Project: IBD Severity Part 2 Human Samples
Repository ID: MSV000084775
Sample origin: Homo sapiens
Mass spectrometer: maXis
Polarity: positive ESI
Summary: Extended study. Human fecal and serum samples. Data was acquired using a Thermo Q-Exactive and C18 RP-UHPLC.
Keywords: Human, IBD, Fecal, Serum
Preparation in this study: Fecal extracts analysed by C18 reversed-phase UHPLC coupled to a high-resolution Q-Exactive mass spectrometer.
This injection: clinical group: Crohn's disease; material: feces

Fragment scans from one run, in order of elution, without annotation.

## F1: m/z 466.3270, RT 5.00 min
msms = {413.2880: 39, 412.2843: 100, 338.2557: 22, 337.2532: 92, 319.2425: 51, 227.1442: 35, 213.1649: 30, 209.1336: 46, 199.1486: 32, 158.0813: 30}

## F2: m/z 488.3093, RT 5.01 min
msms = {486.2565: 9, 471.2895: 24, 470.2894: 82, 452.2669: 10, 431.2763: 9, 415.2719: 8, 414.2805: 12, 413.2679: 100, 412.2867: 11, 337.2498: 14}

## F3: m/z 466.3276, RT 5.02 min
msms = {413.2870: 30, 412.2847: 86, 338.2573: 30, 337.2529: 100, 319.2418: 60, 227.1801: 27, 227.1436: 46, 213.1632: 37, 209.1327: 45, 199.1496: 29}

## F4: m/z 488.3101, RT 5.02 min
msms = {486.2533: 11, 471.2869: 28, 470.2877: 87, 452.2820: 10, 414.2725: 20, 413.2665: 100, 412.2835: 22, 337.2587: 10, 213.1635: 15, 209.1298: 10}

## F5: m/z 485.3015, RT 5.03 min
msms = {483.3621: 16, 470.2879: 25, 430.2929: 32, 413.2805: 44, 412.2860: 100, 338.2467: 9, 337.2496: 33, 319.2482: 14, 309.2598: 9, 280.7680: 11}

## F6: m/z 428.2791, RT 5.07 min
msms = {411.2223: 20, 374.2755: 23, 373.2751: 65, 356.2698: 39, 355.2653: 100, 337.2511: 21, 247.1724: 37, 161.1329: 13, 147.1163: 21, 105.0741: 11}

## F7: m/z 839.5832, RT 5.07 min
msms = {450.2907: 3, 449.2874: 13, 433.2839: 5, 432.2809: 24, 431.2769: 100, 429.2640: 1, 373.2744: 3, 355.2608: 2}

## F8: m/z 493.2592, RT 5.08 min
msms = {484.2669: 24, 483.2646: 70, 466.2578: 30, 465.2503: 100, 448.2455: 30, 447.2431: 92, 429.2310: 84, 412.2249: 20, 411.2214: 52, 393.2129: 31}

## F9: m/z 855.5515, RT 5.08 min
msms = {853.5020: 20, 838.5135: 16, 642.8853: 16, 483.2649: 46, 465.2440: 24, 453.2567: 47, 447.2737: 100, 414.3076: 19, 373.2705: 16}

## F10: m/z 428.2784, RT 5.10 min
msms = {374.2755: 34, 373.2775: 22, 372.2627: 46, 371.2552: 21, 355.2641: 50, 354.2509: 24, 353.2481: 100, 337.2665: 18, 317.2295: 16, 192.9149: 16}

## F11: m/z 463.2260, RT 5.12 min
msms = {254.1440: 1, 253.1416: 18, 252.1386: 100, 224.1067: 3, 197.1145: 3, 196.1124: 17, 195.1186: 2, 117.0699: 4, 91.0539: 2}

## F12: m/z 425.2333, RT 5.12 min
msms = {380.2193: 30, 379.2203: 39, 250.1461: 35, 249.1397: 41, 220.1158: 49, 205.1109: 88, 192.0796: 75, 187.1355: 37, 187.0987: 100, 172.1135: 41}

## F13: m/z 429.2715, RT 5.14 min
msms = {427.2163: 100, 410.2097: 25, 409.2055: 34, 371.2580: 17, 354.2519: 28, 353.2470: 75, 336.2418: 19, 335.2385: 35, 317.2281: 13, 238.1214: 13}

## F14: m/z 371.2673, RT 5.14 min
msms = {353.2480: 93, 335.2375: 75, 227.1443: 60, 209.1335: 61, 197.1327: 100, 183.1173: 59, 171.1169: 57, 169.1015: 62, 157.1013: 66, 133.1022: 70}

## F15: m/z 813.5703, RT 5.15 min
msms = {390.2723: 18, 389.2693: 67, 372.2620: 14, 371.2584: 51, 354.2510: 26, 353.2481: 100, 336.2414: 6, 335.2373: 23, 271.1693: 12, 245.1539: 6}

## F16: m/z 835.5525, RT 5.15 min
msms = {629.8889: 3, 629.3886: 3, 448.2755: 7, 447.2723: 26, 431.2687: 5, 430.2652: 27, 429.2617: 100, 426.7551: 3, 426.2529: 5, 353.2484: 4}

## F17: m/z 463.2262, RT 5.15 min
msms = {463.2221: 4, 445.2237: 3, 353.2487: 3, 335.2386: 2, 253.1433: 16, 252.1387: 100, 197.1152: 2, 196.1131: 12, 117.0704: 2, 91.0558: 2}

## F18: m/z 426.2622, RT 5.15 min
msms = {417.2467: 10, 409.2067: 11, 408.2436: 10, 372.2608: 11, 371.2579: 42, 354.2509: 29, 353.2484: 100, 336.2408: 14, 335.2379: 38, 317.2266: 11}

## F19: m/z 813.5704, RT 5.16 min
msms = {408.2819: 7, 407.2799: 29, 390.2727: 21, 389.2691: 76, 372.2626: 13, 371.2587: 52, 354.2512: 26, 353.2482: 100, 335.2373: 20, 271.1708: 10}

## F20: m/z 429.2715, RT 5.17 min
msms = {427.2163: 100, 410.2080: 13, 409.2040: 43, 371.2612: 15, 354.2521: 29, 353.2462: 68, 336.2410: 11, 335.2347: 28, 197.1344: 12, 143.0870: 9}

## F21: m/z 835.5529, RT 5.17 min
msms = {630.3921: 2, 629.8906: 5, 629.3889: 5, 448.2746: 4, 447.2716: 13, 431.2683: 5, 430.2652: 27, 429.2614: 100, 426.2521: 2, 353.2484: 2}

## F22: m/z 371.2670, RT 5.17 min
msms = {353.2480: 100, 335.2368: 64, 227.1438: 34, 211.1486: 42, 197.1326: 63, 183.1176: 48, 159.1168: 48, 157.1014: 58, 147.1174: 35, 143.0855: 35}

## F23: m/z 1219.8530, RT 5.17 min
msms = {815.5552: 13, 814.5527: 44, 813.5500: 88, 795.5394: 8, 408.2822: 23, 407.2800: 100, 390.2729: 13, 389.2697: 47, 371.2601: 9, 353.2486: 16}

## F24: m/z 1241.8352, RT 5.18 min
msms = {838.5415: 3, 837.5391: 15, 836.5361: 49, 835.5333: 100, 833.5286: 2, 629.8933: 5, 629.3868: 3, 447.2730: 5, 430.2634: 10, 429.2615: 45}

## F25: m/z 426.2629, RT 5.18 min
msms = {417.2469: 11, 409.2042: 12, 408.2437: 11, 399.7380: 9, 399.2353: 9, 371.2583: 25, 354.2500: 24, 353.2478: 100, 335.2380: 30, 271.1711: 10}

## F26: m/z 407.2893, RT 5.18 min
msms = {353.2483: 64, 335.2355: 35, 307.2420: 86, 243.1389: 100, 213.1646: 85, 199.1475: 37, 197.1333: 50, 157.1013: 36, 147.1172: 42, 145.1021: 35}

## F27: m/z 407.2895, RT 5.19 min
msms = {353.2474: 100, 335.2366: 36, 307.2421: 91, 243.1386: 91, 213.1644: 67, 199.1489: 35, 197.1328: 44, 159.1170: 36, 147.1168: 36, 145.1013: 38}

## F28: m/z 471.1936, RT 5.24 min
msms = {429.2636: 6, 283.1520: 11, 282.1491: 57, 253.1460: 12, 252.1389: 100, 211.1120: 13, 196.1127: 24, 181.1023: 5, 167.0860: 8, 159.1183: 5}

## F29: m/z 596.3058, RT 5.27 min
msms = {594.3473: 100, 524.1915: 25, 504.0897: 25}

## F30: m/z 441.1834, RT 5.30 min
msms = {253.1423: 17, 252.1390: 100, 224.1500: 1, 224.1053: 7, 197.1154: 3, 196.1127: 40, 195.1174: 2, 118.0730: 1, 117.0699: 10, 91.0548: 3}

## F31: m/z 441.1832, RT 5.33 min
msms = {253.1419: 18, 252.1383: 100, 225.1121: 1, 224.1068: 8, 197.1173: 4, 196.1126: 31, 167.0849: 2, 118.0704: 2, 117.0702: 7, 91.0541: 3}

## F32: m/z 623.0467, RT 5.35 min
msms = {558.0167: 37, 541.0104: 11, 540.0067: 100, 477.9901: 37, 475.9959: 18, 455.9860: 17, 415.9734: 12, 413.9771: 13, 393.9716: 15, 351.9609: 7}

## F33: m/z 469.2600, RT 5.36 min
msms = {442.2236: 38, 441.2213: 57, 395.2133: 41, 265.1301: 44, 246.1503: 98, 233.1414: 54, 208.0762: 100, 188.1444: 67, 187.0994: 36, 107.0506: 39}

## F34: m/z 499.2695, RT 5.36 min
msms = {471.2301: 27, 426.2301: 46, 425.2241: 100, 249.1374: 49, 246.1458: 23, 233.1414: 71, 218.1192: 31, 192.0801: 27, 157.0672: 21, 155.0969: 31}

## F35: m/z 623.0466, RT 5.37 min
msms = {558.0170: 32, 541.0095: 11, 540.0071: 100, 477.9878: 36, 475.9946: 21, 455.9881: 14, 415.9724: 11, 413.9782: 13, 393.9725: 19, 331.9525: 9}

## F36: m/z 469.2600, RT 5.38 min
msms = {442.2177: 35, 441.2153: 83, 395.2115: 30, 247.1557: 35, 246.1483: 54, 233.1404: 37, 208.0763: 100, 204.1010: 35, 188.1402: 30, 187.0967: 52}

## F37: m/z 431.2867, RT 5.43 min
msms = {429.2636: 100, 188.9251: 24}

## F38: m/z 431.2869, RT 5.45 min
msms = {429.2343: 78, 412.2238: 28, 411.2213: 72, 394.2136: 13, 393.2089: 43, 356.2674: 51, 355.2634: 100, 213.1637: 13, 199.1492: 17, 147.1178: 16}

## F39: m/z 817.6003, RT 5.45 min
msms = {799.5702: 2, 391.2848: 5, 375.2808: 4, 374.2777: 28, 373.2743: 100, 371.2586: 4, 357.2701: 3, 356.2672: 26, 355.2639: 97, 337.2534: 4}

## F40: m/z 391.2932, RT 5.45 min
msms = {356.2667: 27, 355.2631: 100, 213.1639: 54, 159.1173: 36, 147.1173: 29, 145.1017: 33, 133.1018: 31, 119.0858: 33, 107.0860: 28, 105.0699: 25}

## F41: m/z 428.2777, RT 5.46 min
msms = {411.2239: 3, 373.2736: 6, 357.2710: 3, 356.2678: 27, 355.2640: 100, 337.2550: 3, 245.1551: 5, 213.1642: 4, 199.1494: 2, 159.1168: 3}

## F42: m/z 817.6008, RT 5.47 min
msms = {799.5718: 2, 391.2849: 5, 375.2807: 4, 374.2777: 29, 373.2744: 100, 371.2581: 2, 357.2703: 4, 356.2672: 31, 355.2639: 98, 337.2533: 5}

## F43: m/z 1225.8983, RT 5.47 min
msms = {819.5894: 14, 818.5865: 53, 817.5829: 100, 800.5760: 6, 799.5726: 12, 781.5628: 3, 391.2851: 6, 374.2778: 10, 373.2745: 40, 355.2637: 10}

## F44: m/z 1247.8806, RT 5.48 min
msms = {855.5323: 4, 841.5706: 14, 840.5682: 51, 839.5648: 100, 837.5543: 4, 818.5853: 6, 817.5818: 6, 632.4114: 4, 432.2804: 6, 431.2776: 19}

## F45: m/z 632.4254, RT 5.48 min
msms = {623.9097: 5, 465.2535: 11, 447.2440: 5, 437.2736: 9, 428.2686: 8, 419.2648: 6, 374.2769: 13, 373.2746: 48, 356.2672: 28, 355.2637: 100}

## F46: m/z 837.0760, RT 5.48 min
msms = {817.5824: 7, 632.9139: 10, 632.4114: 14, 449.2886: 6, 432.2813: 19, 431.2778: 100, 429.2623: 7, 426.3224: 11, 373.2746: 12, 355.2650: 5}

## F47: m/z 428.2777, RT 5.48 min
msms = {411.2197: 3, 373.2740: 6, 357.2706: 5, 356.2671: 27, 355.2639: 100, 337.2532: 3, 319.2428: 3, 245.1546: 5, 213.1648: 3, 147.1169: 2}

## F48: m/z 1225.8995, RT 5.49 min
msms = {819.5897: 14, 818.5860: 50, 817.5826: 100, 800.5753: 6, 799.5728: 13, 781.5594: 3, 391.2845: 7, 374.2786: 12, 373.2747: 47, 355.2639: 13}

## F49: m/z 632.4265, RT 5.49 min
msms = {465.2503: 11, 447.2393: 5, 437.7773: 5, 437.2709: 8, 431.2749: 8, 419.2638: 5, 374.2798: 12, 373.2755: 48, 356.2658: 29, 355.2636: 100}

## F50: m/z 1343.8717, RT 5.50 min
msms = {1247.8429: 1, 842.5657: 3, 841.5689: 15, 840.5662: 48, 839.5634: 100, 837.5538: 2, 431.2843: 3}

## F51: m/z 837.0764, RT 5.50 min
msms = {817.5827: 8, 632.9134: 6, 632.4106: 7, 449.2876: 7, 432.2805: 17, 431.2775: 100, 429.2619: 9, 426.3221: 19, 373.2744: 11, 355.2641: 5}

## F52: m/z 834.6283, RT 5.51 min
msms = {450.2943: 3, 449.2838: 7, 432.2827: 17, 431.2768: 100, 429.2629: 12, 428.3350: 3, 426.3232: 7, 391.2814: 4, 373.2766: 11, 355.2653: 16}

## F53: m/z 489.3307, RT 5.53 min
msms = {465.2582: 100, 451.2325: 25, 448.2495: 26, 447.2234: 40, 431.2823: 33, 429.2324: 26, 386.8830: 24, 159.1155: 25}

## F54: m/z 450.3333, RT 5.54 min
msms = {414.3011: 100, 413.3087: 48, 399.3278: 46, 339.2677: 76, 321.2584: 60, 254.2028: 55, 201.1650: 85, 159.1171: 43, 158.0809: 48, 149.1335: 45}

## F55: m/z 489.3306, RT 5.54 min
msms = {487.3077: 35, 471.2661: 43, 470.2542: 100, 465.2498: 59, 463.2960: 45, 447.2505: 44, 445.2867: 26, 444.2786: 26, 426.2716: 29, 412.2383: 27}

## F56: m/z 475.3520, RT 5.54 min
msms = {473.3060: 47, 472.3046: 100, 456.2931: 2, 454.2924: 8, 415.2810: 2, 399.2699: 2, 397.2729: 3, 267.1597: 4, 266.1539: 7, 161.1352: 3}

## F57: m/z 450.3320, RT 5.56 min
msms = {415.3047: 47, 414.3002: 100, 340.2719: 34, 339.2686: 89, 321.2584: 59, 215.1803: 37, 201.1638: 57, 175.1489: 32, 159.1180: 32, 158.0818: 47}

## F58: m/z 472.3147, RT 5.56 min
msms = {470.2586: 22, 455.2923: 22, 454.2941: 100, 415.2917: 11, 398.2733: 19, 397.2702: 35, 339.2623: 13, 215.1799: 12, 163.1117: 13, 98.0209: 10}

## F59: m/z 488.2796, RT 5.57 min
msms = {442.8916: 72, 426.2763: 67, 288.9213: 100}

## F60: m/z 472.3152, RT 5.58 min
msms = {458.4290: 35, 455.2911: 40, 454.2946: 100, 431.2431: 46, 397.2750: 32, 396.2929: 30, 395.2267: 30, 193.1217: 29, 147.1195: 29, 98.9752: 38}
